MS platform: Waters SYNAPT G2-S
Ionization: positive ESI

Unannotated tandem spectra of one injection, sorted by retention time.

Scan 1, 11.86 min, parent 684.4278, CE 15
465.962 51 | 466.946 58 | 488.978 64 | 516.712 69 | 548.693 47 | 571.867 64 | 607.375 59 | 621.396 82 | 624.207 78 | 629.734 56 | 631.716 49 | 632.276 69 | 635.714 100 | 640.499 49 | 675.158 53 | 679.419 53 | 682.823 62 | 684.433 79

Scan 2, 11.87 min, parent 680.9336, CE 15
171.119 37 | 388.236 52 | 435.074 47 | 449.265 53 | 461.273 42 | 490.956 47 | 565.948 35 | 576.496 44 | 602.864 53 | 603.691 40 | 627.781 56 | 647.190 48 | 656.814 48 | 665.719 36 | 668.073 46 | 671.283 43 | 672.415 100 | 679.213 58

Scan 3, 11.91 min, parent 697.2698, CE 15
446.269 64 | 514.816 66 | 543.333 48 | 544.324 40 | 577.700 41 | 619.403 86 | 641.011 49 | 643.232 61 | 659.820 41 | 667.256 100 | 671.999 52 | 673.407 52 | 673.632 84 | 674.821 45 | 675.696 42 | 677.682 40 | 681.554 64 | 697.276 72

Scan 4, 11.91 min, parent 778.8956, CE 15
493.961 71 | 530.577 91 | 548.339 72 | 585.617 57 | 597.400 56 | 597.492 86 | 599.552 79 | 635.407 100 | 652.086 81 | 681.742 62 | 686.677 52 | 688.647 51 | 727.793 55 | 758.302 85 | 765.666 59 | 767.281 70 | 769.816 83 | 772.985 57

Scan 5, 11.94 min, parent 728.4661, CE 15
333.865 53 | 529.334 78 | 551.499 65 | 573.427 67 | 621.891 59 | 629.828 95 | 655.747 81 | 676.163 54 | 683.103 100 | 691.827 57 | 710.329 72 | 711.450 72 | 714.837 84 | 715.959 83 | 718.670 69 | 719.130 84 | 720.071 65 | 721.976 74

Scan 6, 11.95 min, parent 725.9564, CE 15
416.263 47 | 428.517 46 | 455.986 44 | 485.101 71 | 520.330 57 | 566.693 44 | 577.363 54 | 592.104 51 | 630.121 49 | 654.065 58 | 657.657 47 | 690.713 46 | 708.898 60 | 712.046 52 | 713.940 75 | 716.448 68 | 720.434 52 | 725.952 100

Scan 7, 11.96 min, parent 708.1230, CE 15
373.986 29 | 481.292 26 | 524.337 28 | 527.323 32 | 545.675 34 | 597.085 53 | 611.385 26 | 614.393 28 | 684.654 41 | 686.065 32 | 686.661 35 | 694.213 28 | 694.421 33 | 694.554 29 | 696.434 42 | 698.963 34 | 701.453 100 | 706.580 28

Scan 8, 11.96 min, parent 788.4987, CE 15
477.871 38 | 503.552 35 | 526.816 49 | 641.377 38 | 645.750 39 | 656.391 100 | 726.650 38 | 758.424 44 | 758.473 39 | 764.176 38 | 765.013 55 | 766.472 59 | 770.252 43 | 772.271 38 | 773.877 50 | 774.973 94 | 780.003 51 | 786.623 35

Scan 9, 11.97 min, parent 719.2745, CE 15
213.108 42 | 368.732 69 | 401.246 47 | 475.292 49 | 509.992 65 | 528.900 38 | 554.687 47 | 572.539 38 | 592.950 49 | 595.852 52 | 625.404 52 | 639.393 43 | 685.924 57 | 698.686 57 | 703.062 79 | 709.101 100 | 709.935 69 | 712.452 39

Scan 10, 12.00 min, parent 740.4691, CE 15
154.896 24 | 384.907 21 | 548.326 27 | 577.372 25 | 697.449 24 | 698.307 25 | 706.462 27 | 713.609 24 | 714.659 21 | 715.580 20 | 716.788 25 | 718.617 23 | 722.707 32 | 725.018 45 | 729.879 21 | 732.453 30 | 732.549 31 | 740.469 100

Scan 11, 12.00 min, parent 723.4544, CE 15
475.289 52 | 518.657 68 | 592.857 62 | 615.377 73 | 625.398 56 | 627.793 73 | 653.427 65 | 653.753 53 | 682.447 62 | 695.403 53 | 699.428 68 | 702.737 66 | 711.248 71 | 712.050 72 | 712.613 62 | 715.482 59 | 718.931 56 | 723.457 100

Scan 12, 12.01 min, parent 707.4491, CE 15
241.738 47 | 247.222 38 | 373.219 69 | 487.892 38 | 525.313 39 | 567.201 39 | 568.834 50 | 596.034 41 | 604.624 37 | 661.125 51 | 664.908 51 | 684.301 45 | 684.772 50 | 695.104 51 | 699.273 46 | 705.322 39 | 707.441 46 | 707.451 100

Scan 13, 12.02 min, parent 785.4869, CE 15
184.074 77 | 577.349 43 | 577.758 43 | 580.705 42 | 587.370 70 | 632.639 43 | 704.944 59 | 718.439 57 | 730.650 49 | 732.567 47 | 754.989 44 | 760.983 59 | 766.965 62 | 771.088 61 | 772.316 52 | 778.169 59 | 783.012 56 | 785.485 100

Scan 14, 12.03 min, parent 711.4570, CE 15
216.838 82 | 359.878 57 | 435.053 92 | 456.781 67 | 501.313 93 | 536.739 57 | 558.335 58 | 589.026 58 | 618.778 59 | 645.414 64 | 666.927 63 | 667.388 75 | 673.143 64 | 686.433 90 | 699.661 100 | 701.630 64 | 701.752 66 | 705.939 65

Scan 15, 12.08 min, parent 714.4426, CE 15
334.868 45 | 397.071 63 | 403.096 36 | 440.103 100 | 477.279 65 | 484.486 45 | 525.817 53 | 533.980 40 | 563.340 37 | 567.690 38 | 670.413 36 | 679.840 61 | 680.033 44 | 689.698 40 | 696.080 51 | 698.431 40 | 708.767 49 | 709.277 55

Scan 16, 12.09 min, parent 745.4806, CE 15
310.178 63 | 417.270 46 | 457.188 52 | 511.325 51 | 526.525 65 | 530.972 56 | 567.019 49 | 581.173 100 | 584.372 43 | 589.354 65 | 638.888 62 | 687.435 55 | 688.111 69 | 717.846 44 | 726.451 46 | 731.737 65 | 733.060 46 | 735.622 49

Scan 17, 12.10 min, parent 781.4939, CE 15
361.734 62 | 518.318 51 | 575.192 99 | 582.023 57 | 592.174 65 | 602.943 72 | 607.869 65 | 614.396 71 | 630.905 51 | 680.546 70 | 714.656 66 | 724.238 59 | 753.469 60 | 767.599 54 | 770.508 50 | 771.316 54 | 779.174 57 | 779.993 100

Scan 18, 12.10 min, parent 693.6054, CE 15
59.049 50 | 394.896 55 | 411.247 56 | 439.259 71 | 449.279 100 | 456.291 54 | 494.979 56 | 541.932 50 | 592.037 70 | 606.393 58 | 624.576 50 | 630.752 83 | 634.870 50 | 647.634 53 | 658.624 55 | 670.571 78 | 680.969 66 | 690.767 50

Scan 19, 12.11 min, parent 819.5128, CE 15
213.117 51 | 646.394 58 | 668.161 48 | 694.473 57 | 723.249 57 | 755.435 61 | 782.485 100 | 782.707 51 | 787.759 59 | 790.493 45 | 791.164 54 | 793.486 44 | 793.720 60 | 793.899 80 | 799.757 58 | 802.708 46 | 810.509 62 | 819.514 56

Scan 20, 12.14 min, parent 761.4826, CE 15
509.652 30 | 514.900 33 | 515.555 43 | 518.015 29 | 552.088 33 | 609.052 29 | 687.926 70 | 727.359 55 | 728.653 100 | 730.547 40 | 740.634 37 | 742.479 34 | 749.714 32 | 750.640 45 | 750.817 44 | 750.953 32 | 755.028 59 | 761.486 91

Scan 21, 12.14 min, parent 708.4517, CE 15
187.110 31 | 309.265 32 | 344.210 41 | 437.861 33 | 463.679 41 | 560.660 35 | 563.030 36 | 580.866 36 | 585.347 43 | 683.189 31 | 684.006 100 | 684.090 44 | 686.007 60 | 691.405 37 | 699.000 43 | 699.103 49 | 699.278 49 | 701.840 34

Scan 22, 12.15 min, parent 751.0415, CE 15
469.282 45 | 469.305 45 | 511.514 50 | 534.319 71 | 559.704 52 | 689.597 44 | 697.445 50 | 722.294 51 | 731.567 93 | 734.159 83 | 738.464 69 | 738.616 65 | 738.792 76 | 743.124 66 | 743.844 92 | 746.807 46 | 748.105 46 | 749.469 100

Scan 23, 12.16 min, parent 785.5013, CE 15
184.073 63 | 438.465 48 | 450.744 28 | 486.793 39 | 508.665 32 | 556.746 45 | 583.923 29 | 595.117 32 | 651.906 30 | 706.257 34 | 726.858 28 | 746.492 39 | 750.774 49 | 757.658 48 | 762.805 40 | 777.484 100 | 778.213 45 | 783.980 30

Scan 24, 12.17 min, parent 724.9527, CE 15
207.827 61 | 406.498 78 | 519.804 100 | 525.190 78 | 539.043 95 | 586.125 77 | 621.894 80 | 635.993 99 | 650.406 54 | 656.458 84 | 669.094 62 | 678.240 86 | 689.343 95 | 702.917 84 | 704.112 67 | 707.235 82 | 709.457 88 | 714.452 70

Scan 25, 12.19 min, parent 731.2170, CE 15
494.784 54 | 557.731 59 | 592.529 58 | 620.987 79 | 636.140 49 | 645.719 60 | 661.156 63 | 689.777 63 | 701.933 100 | 709.260 51 | 710.454 52 | 715.921 83 | 717.045 71 | 720.353 67 | 721.729 48 | 723.497 55 | 729.281 62 | 731.207 68

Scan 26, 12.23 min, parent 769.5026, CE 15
133.087 52 | 366.753 52 | 469.486 73 | 518.651 50 | 590.353 71 | 631.391 49 | 649.950 50 | 651.734 96 | 658.184 57 | 662.696 64 | 685.212 55 | 694.417 90 | 698.661 56 | 723.261 61 | 724.126 62 | 746.702 61 | 751.995 61 | 758.286 100

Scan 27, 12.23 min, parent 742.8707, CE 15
414.834 46 | 465.794 68 | 501.931 100 | 505.304 85 | 526.535 46 | 545.645 50 | 548.014 46 | 592.111 66 | 602.882 46 | 637.541 45 | 663.901 56 | 671.488 46 | 712.930 46 | 718.431 46 | 731.153 56 | 731.617 56 | 731.748 48 | 738.252 58

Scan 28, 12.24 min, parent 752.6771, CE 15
396.237 39 | 402.753 37 | 489.797 37 | 539.345 61 | 554.751 59 | 556.341 37 | 617.673 40 | 642.395 79 | 653.990 70 | 657.424 36 | 676.933 45 | 687.103 35 | 699.427 47 | 712.784 50 | 718.443 74 | 726.462 54 | 726.586 56 | 743.553 100

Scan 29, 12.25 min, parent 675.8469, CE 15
218.072 36 | 276.879 38 | 344.218 35 | 359.205 40 | 437.271 51 | 482.292 48 | 506.919 96 | 548.328 41 | 555.843 37 | 558.825 56 | 559.351 63 | 562.773 35 | 594.356 54 | 605.385 49 | 609.875 66 | 615.719 61 | 657.984 100 | 665.178 46

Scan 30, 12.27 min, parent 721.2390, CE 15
89.058 48 | 407.247 49 | 525.021 50 | 531.149 71 | 578.703 65 | 581.257 72 | 606.958 81 | 636.785 58 | 678.085 55 | 679.378 83 | 679.756 54 | 682.280 75 | 690.116 100 | 696.768 94 | 698.041 61 | 705.347 61 | 707.949 54 | 718.591 49

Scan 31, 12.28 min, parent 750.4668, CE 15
59.049 48 | 117.090 59 | 422.904 53 | 483.967 46 | 515.974 48 | 518.137 46 | 535.280 55 | 555.360 62 | 598.043 51 | 604.718 44 | 623.367 51 | 667.259 97 | 689.618 47 | 723.105 46 | 727.266 52 | 730.615 58 | 742.678 46 | 743.876 100

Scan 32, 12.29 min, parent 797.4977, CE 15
180.145 26 | 386.163 23 | 475.283 20 | 495.299 30 | 514.389 18 | 567.846 22 | 690.426 18 | 714.419 19 | 747.715 23 | 756.193 25 | 772.482 24 | 774.986 25 | 784.900 22 | 785.481 22 | 785.908 19 | 789.059 35 | 790.936 32 | 797.493 100

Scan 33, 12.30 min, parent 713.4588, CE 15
173.154 35 | 439.765 36 | 453.934 30 | 504.813 28 | 527.592 44 | 579.707 41 | 588.207 34 | 593.700 28 | 607.362 29 | 629.131 32 | 672.410 33 | 684.603 32 | 685.235 38 | 686.151 44 | 688.242 34 | 694.173 35 | 694.688 42 | 702.434 100

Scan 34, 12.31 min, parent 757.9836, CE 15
89.060 42 | 184.073 100 | 234.027 44 | 342.061 48 | 551.083 42 | 590.186 38 | 599.380 36 | 601.347 41 | 611.987 57 | 644.402 40 | 694.413 41 | 715.213 47 | 728.800 52 | 729.216 82 | 731.780 40 | 737.464 39 | 740.871 76 | 740.883 36

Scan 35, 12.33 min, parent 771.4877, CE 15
445.277 39 | 590.156 52 | 601.591 46 | 603.968 41 | 613.371 50 | 665.402 39 | 698.465 39 | 712.759 47 | 727.529 78 | 746.900 54 | 756.278 48 | 756.973 44 | 758.674 100 | 760.627 41 | 764.577 69 | 764.995 60 | 769.919 42 | 771.484 63

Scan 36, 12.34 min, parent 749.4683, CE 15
418.245 80 | 508.316 69 | 543.164 57 | 544.340 75 | 547.847 68 | 577.084 53 | 584.366 58 | 661.084 55 | 667.936 66 | 687.669 65 | 723.865 62 | 725.760 55 | 726.144 100 | 728.921 80 | 735.847 57 | 736.855 65 | 749.463 76 | 749.476 87

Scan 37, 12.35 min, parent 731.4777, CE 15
399.245 59 | 456.261 39 | 487.710 100 | 519.126 81 | 524.150 37 | 559.683 59 | 573.892 46 | 580.709 43 | 596.555 69 | 610.641 41 | 613.821 61 | 614.875 57 | 642.882 42 | 683.008 44 | 691.046 62 | 695.434 48 | 697.435 56 | 709.685 38

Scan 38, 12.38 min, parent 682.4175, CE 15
89.060 44 | 133.088 53 | 222.147 38 | 301.167 38 | 311.079 41 | 398.746 70 | 430.273 48 | 450.279 61 | 461.941 100 | 496.310 38 | 540.300 44 | 579.851 60 | 583.359 50 | 607.384 42 | 614.390 46 | 623.305 69 | 668.332 61 | 672.429 46

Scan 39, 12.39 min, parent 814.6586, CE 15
411.067 56 | 443.293 34 | 494.761 40 | 560.104 54 | 601.514 37 | 628.388 61 | 638.796 42 | 676.041 50 | 679.093 45 | 695.440 35 | 727.454 43 | 743.458 69 | 761.045 44 | 774.500 49 | 780.104 36 | 793.213 100 | 804.186 54 | 808.139 37

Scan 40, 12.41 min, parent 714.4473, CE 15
464.536 49 | 568.956 53 | 581.120 95 | 639.631 47 | 650.063 70 | 651.790 81 | 656.055 64 | 663.432 83 | 688.242 91 | 690.567 81 | 691.091 61 | 695.943 95 | 696.769 51 | 703.158 84 | 703.607 100 | 704.316 76 | 705.002 63 | 714.445 99

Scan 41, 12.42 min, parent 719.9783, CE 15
89.061 89 | 174.940 63 | 291.185 61 | 445.276 85 | 474.954 74 | 489.962 65 | 533.327 100 | 555.730 73 | 562.672 96 | 565.227 84 | 591.184 97 | 597.204 90 | 612.636 94 | 638.079 78 | 687.686 85 | 694.896 74 | 704.230 100 | 715.117 71

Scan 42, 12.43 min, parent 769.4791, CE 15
456.926 58 | 543.334 57 | 582.033 67 | 586.487 84 | 635.403 80 | 645.390 93 | 650.017 63 | 653.249 71 | 664.422 64 | 675.959 61 | 677.166 92 | 724.042 64 | 728.296 100 | 733.134 56 | 742.973 60 | 744.952 79 | 746.886 58 | 758.693 84

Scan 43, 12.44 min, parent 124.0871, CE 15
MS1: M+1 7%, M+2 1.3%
80.059 74 | 124.088 100

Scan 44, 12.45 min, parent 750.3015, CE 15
118.939 63 | 315.181 54 | 394.665 55 | 434.764 55 | 472.309 41 | 510.751 49 | 520.008 54 | 565.541 54 | 590.782 44 | 650.415 44 | 709.516 53 | 713.462 43 | 732.059 48 | 735.370 47 | 744.272 47 | 747.059 100 | 748.800 57 | 750.306 41

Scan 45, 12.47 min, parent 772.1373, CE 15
510.313 57 | 510.328 60 | 551.941 62 | 572.791 96 | 593.530 100 | 649.061 91 | 703.593 78 | 705.835 94 | 714.832 62 | 732.898 71 | 734.610 70 | 737.600 78 | 754.029 64 | 759.146 68 | 760.893 57 | 761.157 67 | 763.817 72 | 763.993 84

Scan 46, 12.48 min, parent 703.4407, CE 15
199.129 44 | 416.254 98 | 425.264 46 | 474.300 46 | 544.340 58 | 573.106 87 | 574.579 73 | 600.397 48 | 636.380 50 | 644.889 58 | 647.379 45 | 670.820 89 | 686.431 46 | 687.871 100 | 688.637 46 | 694.443 58 | 701.649 66 | 701.811 48

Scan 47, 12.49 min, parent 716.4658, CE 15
215.148 31 | 367.452 29 | 378.983 30 | 492.303 42 | 497.279 100 | 515.059 67 | 562.673 30 | 630.171 37 | 640.385 65 | 641.402 30 | 665.944 32 | 668.427 50 | 676.343 43 | 677.786 37 | 694.834 40 | 697.439 58 | 702.844 33 | 711.862 31

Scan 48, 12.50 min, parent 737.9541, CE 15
336.792 44 | 411.905 78 | 478.119 60 | 513.652 67 | 533.658 44 | 541.320 56 | 578.872 59 | 580.364 85 | 590.857 53 | 612.195 49 | 636.157 78 | 648.602 100 | 653.677 42 | 665.611 52 | 688.406 45 | 696.777 88 | 713.120 56 | 728.125 42

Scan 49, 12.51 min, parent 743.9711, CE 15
453.294 50 | 486.173 46 | 528.999 60 | 532.157 66 | 541.174 46 | 562.847 64 | 589.357 54 | 616.719 54 | 641.890 85 | 656.408 60 | 657.161 50 | 667.163 70 | 686.630 100 | 709.416 68 | 717.244 51 | 717.938 52 | 718.947 45 | 732.658 70

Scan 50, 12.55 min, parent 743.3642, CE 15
386.240 63 | 498.290 53 | 577.357 61 | 606.289 100 | 619.988 57 | 658.161 91 | 697.216 67 | 701.258 87 | 717.568 97 | 721.065 76 | 725.729 74 | 726.869 71 | 730.480 56 | 731.960 75 | 733.892 67 | 735.906 94 | 740.942 56 | 741.371 76

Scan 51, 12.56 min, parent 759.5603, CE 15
184.071 100 | 305.665 47 | 383.466 45 | 461.778 58 | 482.094 63 | 524.606 75 | 554.937 77 | 607.050 62 | 618.897 49 | 627.057 48 | 627.696 60 | 641.055 55 | 659.474 49 | 706.597 57 | 740.712 74 | 741.289 55 | 751.128 60 | 757.519 72

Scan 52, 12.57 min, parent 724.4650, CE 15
335.217 38 | 365.718 42 | 411.663 44 | 502.308 65 | 526.815 44 | 539.318 64 | 566.110 51 | 585.718 41 | 593.368 41 | 647.838 100 | 662.609 43 | 680.289 63 | 685.413 43 | 712.762 40 | 713.432 67 | 714.281 40 | 720.962 47 | 724.462 41

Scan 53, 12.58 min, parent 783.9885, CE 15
184.072 100 | 309.681 53 | 327.223 42 | 354.209 60 | 458.273 84 | 474.291 41 | 523.300 71 | 526.461 45 | 532.560 46 | 547.839 71 | 584.356 67 | 646.049 44 | 744.078 45 | 755.785 42 | 764.706 58 | 769.473 48 | 773.494 78 | 782.488 40

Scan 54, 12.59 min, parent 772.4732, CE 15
305.174 55 | 368.218 50 | 411.448 73 | 427.254 49 | 438.767 69 | 453.762 84 | 536.804 68 | 623.006 100 | 623.033 55 | 628.402 55 | 640.390 62 | 653.583 63 | 731.561 61 | 733.140 52 | 742.468 52 | 745.251 62 | 761.458 62 | 763.848 71

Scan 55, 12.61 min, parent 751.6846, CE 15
493.796 46 | 502.796 100 | 506.952 44 | 549.990 54 | 621.370 58 | 625.720 50 | 651.528 60 | 680.187 63 | 696.779 60 | 707.567 57 | 711.449 63 | 715.459 70 | 717.858 55 | 727.028 47 | 730.680 54 | 737.656 69 | 739.265 68 | 749.463 74

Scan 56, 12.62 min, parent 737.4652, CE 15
335.943 52 | 443.272 78 | 510.319 53 | 512.396 57 | 543.837 65 | 566.344 54 | 625.975 71 | 647.062 67 | 655.403 67 | 672.859 52 | 680.911 57 | 691.514 99 | 694.623 77 | 701.777 70 | 704.769 57 | 726.254 88 | 728.629 100 | 737.465 72

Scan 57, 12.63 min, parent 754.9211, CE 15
461.119 100 | 469.283 52 | 494.558 50 | 527.341 40 | 576.089 52 | 577.679 41 | 604.040 43 | 629.709 53 | 638.888 78 | 664.079 39 | 673.091 76 | 683.383 52 | 700.074 42 | 710.419 52 | 732.797 68 | 734.173 75 | 739.159 41 | 746.041 71

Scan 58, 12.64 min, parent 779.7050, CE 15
184.072 100 | 259.893 44 | 396.008 38 | 503.658 36 | 519.820 37 | 533.822 59 | 560.840 38 | 580.537 43 | 596.347 39 | 597.477 58 | 598.481 43 | 678.335 37 | 681.604 43 | 704.022 62 | 729.124 40 | 740.681 48 | 764.223 44 | 777.174 39

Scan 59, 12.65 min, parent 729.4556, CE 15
177.113 83 | 493.985 53 | 515.312 63 | 521.320 48 | 522.763 53 | 548.590 71 | 588.753 85 | 609.618 61 | 621.384 68 | 645.538 52 | 695.275 75 | 707.784 60 | 709.722 54 | 721.442 100 | 721.798 70 | 725.779 57 | 726.939 51 | 729.461 68

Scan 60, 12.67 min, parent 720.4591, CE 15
88.047 56 | 89.060 39 | 172.833 40 | 493.085 62 | 507.819 43 | 520.644 39 | 547.342 61 | 608.736 83 | 629.383 54 | 633.625 52 | 685.946 37 | 688.169 36 | 698.023 80 | 702.424 48 | 711.291 42 | 714.040 65 | 718.129 45 | 720.450 100

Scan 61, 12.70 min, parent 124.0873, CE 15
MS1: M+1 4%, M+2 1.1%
80.052 92 | 95.061 81 | 124.085 100

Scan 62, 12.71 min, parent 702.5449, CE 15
169.082 80 | 287.845 65 | 310.207 78 | 331.085 60 | 482.782 55 | 483.297 62 | 539.725 93 | 547.349 63 | 552.684 54 | 558.345 100 | 563.664 58 | 590.156 57 | 596.383 84 | 612.396 64 | 632.656 75 | 667.428 76 | 684.446 78 | 693.995 82

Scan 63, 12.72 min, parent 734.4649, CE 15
383.021 65 | 495.288 54 | 504.975 52 | 533.316 52 | 560.344 47 | 603.372 50 | 607.215 100 | 621.207 44 | 628.371 65 | 644.999 79 | 645.991 53 | 660.407 42 | 684.671 44 | 699.708 44 | 712.822 65 | 723.191 59 | 724.858 51 | 725.432 58

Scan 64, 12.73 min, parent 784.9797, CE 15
215.150 36 | 508.562 37 | 533.328 24 | 558.686 32 | 589.612 27 | 596.322 27 | 620.788 24 | 621.880 39 | 623.546 100 | 656.753 27 | 675.771 28 | 690.675 40 | 724.178 44 | 744.399 35 | 746.125 43 | 773.105 24 | 775.645 27 | 779.515 33

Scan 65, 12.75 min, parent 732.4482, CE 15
222.156 44 | 442.085 34 | 526.717 35 | 566.585 34 | 570.114 40 | 571.097 37 | 586.240 100 | 588.363 32 | 658.439 41 | 669.261 50 | 690.683 50 | 695.911 32 | 705.079 37 | 721.916 48 | 724.949 32 | 726.841 80 | 727.708 46 | 732.458 95

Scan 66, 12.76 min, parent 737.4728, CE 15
251.727 74 | 452.871 79 | 460.945 70 | 519.315 56 | 534.923 58 | 551.929 58 | 595.896 60 | 624.403 66 | 640.525 74 | 651.408 69 | 699.751 53 | 706.244 95 | 711.612 87 | 715.164 55 | 720.773 88 | 722.121 100 | 733.295 69 | 737.481 74

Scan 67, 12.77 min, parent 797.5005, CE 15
385.905 34 | 479.985 31 | 486.509 32 | 530.081 36 | 533.661 35 | 544.401 32 | 569.091 51 | 648.057 40 | 695.433 33 | 719.770 70 | 732.143 48 | 734.870 41 | 755.686 50 | 760.353 70 | 774.198 83 | 775.645 100 | 790.761 50 | 793.439 40

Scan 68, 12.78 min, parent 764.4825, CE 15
435.018 45 | 441.773 59 | 457.108 68 | 499.877 53 | 505.810 49 | 536.656 60 | 588.775 43 | 590.355 100 | 604.938 50 | 606.869 66 | 632.886 49 | 659.745 49 | 662.064 46 | 723.694 43 | 724.131 83 | 747.889 54 | 755.965 60 | 757.458 65

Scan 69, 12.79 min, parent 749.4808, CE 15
291.852 43 | 329.212 34 | 453.121 46 | 511.975 36 | 518.916 48 | 534.660 37 | 569.352 45 | 617.387 45 | 621.800 41 | 638.237 60 | 655.900 45 | 670.830 48 | 671.828 69 | 685.431 49 | 738.143 73 | 745.968 35 | 747.877 100 | 749.482 40

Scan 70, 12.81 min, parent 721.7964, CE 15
50.935 46 | 245.988 46 | 373.241 75 | 468.301 60 | 481.691 77 | 558.598 49 | 583.791 61 | 596.040 55 | 598.880 49 | 634.994 63 | 658.986 73 | 670.152 61 | 692.439 61 | 697.801 86 | 708.763 55 | 708.839 59 | 710.161 47 | 711.271 100

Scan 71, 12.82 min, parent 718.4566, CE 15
101.061 73 | 147.863 49 | 429.929 53 | 490.315 50 | 502.302 81 | 560.007 58 | 592.859 78 | 626.994 100 | 639.397 63 | 644.718 78 | 647.367 62 | 661.074 68 | 676.325 54 | 676.430 62 | 688.159 61 | 700.930 57 | 701.096 50 | 703.236 51

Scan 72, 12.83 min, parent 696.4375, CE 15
297.937 40 | 523.653 49 | 533.993 65 | 558.009 70 | 594.099 80 | 621.787 43 | 624.873 77 | 627.784 40 | 658.398 45 | 665.423 42 | 670.413 48 | 675.663 83 | 676.393 40 | 683.971 72 | 686.616 80 | 686.927 55 | 688.940 40 | 696.436 100

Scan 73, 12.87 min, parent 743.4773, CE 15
89.058 52 | 345.206 44 | 434.444 68 | 471.534 50 | 499.295 46 | 517.094 72 | 529.576 99 | 577.354 54 | 578.102 57 | 605.984 56 | 639.895 48 | 665.417 58 | 675.208 48 | 694.581 100 | 706.261 95 | 709.929 47 | 728.629 54 | 743.467 76

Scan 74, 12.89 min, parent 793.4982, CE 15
271.777 78 | 509.215 55 | 521.297 49 | 524.065 49 | 576.869 54 | 604.366 53 | 628.382 48 | 640.568 100 | 744.937 49 | 756.968 66 | 760.204 73 | 761.340 69 | 770.125 56 | 771.781 67 | 782.890 52 | 784.155 68 | 785.292 49 | 787.715 74
